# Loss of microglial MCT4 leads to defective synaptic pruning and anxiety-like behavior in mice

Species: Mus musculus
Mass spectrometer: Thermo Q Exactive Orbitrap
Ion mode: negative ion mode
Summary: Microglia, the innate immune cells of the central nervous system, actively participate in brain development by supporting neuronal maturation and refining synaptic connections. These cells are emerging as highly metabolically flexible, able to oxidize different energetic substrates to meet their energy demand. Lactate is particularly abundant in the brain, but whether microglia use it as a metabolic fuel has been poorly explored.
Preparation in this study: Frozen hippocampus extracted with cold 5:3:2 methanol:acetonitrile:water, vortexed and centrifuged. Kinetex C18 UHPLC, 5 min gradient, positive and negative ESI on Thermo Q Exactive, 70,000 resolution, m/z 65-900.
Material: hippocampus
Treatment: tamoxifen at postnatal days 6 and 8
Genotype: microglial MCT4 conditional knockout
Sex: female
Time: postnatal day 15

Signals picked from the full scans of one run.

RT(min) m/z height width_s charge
4.73 125.071 3.1e3 6 -
4.74 137.023 3.6e3 23 -
4.76 118.031 3.5e3 12 -
4.76 154.050 3.4e3 15 -
4.76 83.049 3.2e3 5 -
4.77 162.018 3.2e3 11 -
4.77 125.023 3.2e3 14 -
4.78 161.912 3.6e3 11 -
4.78 154.011 2.9e3 9 -
4.78 184.072 2.8e3 9 -
4.78 129.017 2.7e3 6 -
4.79 98.023 1.0e5 5 -
4.79 123.038 3.2e3 12 -
4.79 139.014 3.1e3 9 -
4.79 149.034 3.1e3 9 -
4.79 178.876 3.1e3 7 -
4.79 168.041 3.0e3 7 -
4.79 130.013 2.8e3 4 -
4.79 108.027 2.7e3 12 -
4.79 92.973 2.7e3 4 -
4.80 115.050 1.0e5 4 -
4.80 99.018 9.5e4 11 -
4.80 75.007 9.4e4 5 -
4.80 96.959 7.4e4 12 -
4.80 99.005 7.1e4 11 -
4.80 85.003 5.4e4 42 -
4.80 147.019 3.3e3 5 -
4.80 200.910 3.0e3 14 -
4.80 354.852 2.8e3 7 -
4.81 118.013 3.2e3 16 -
4.82 253.866 2.6e3 11 -
4.82 126.904 2.6e3 6 -
4.83 260.851 3.0e3 6 -
4.83 194.056 2.9e3 7 -
4.83 121.003 2.8e3 5 -
4.85 84.989 7.8e4 3 -
4.85 116.923 6.2e3 10 -
4.86 118.003 2.8e3 8 -
4.88 151.039 3.8e3 28 -
4.88 118.031 3.1e3 3 -
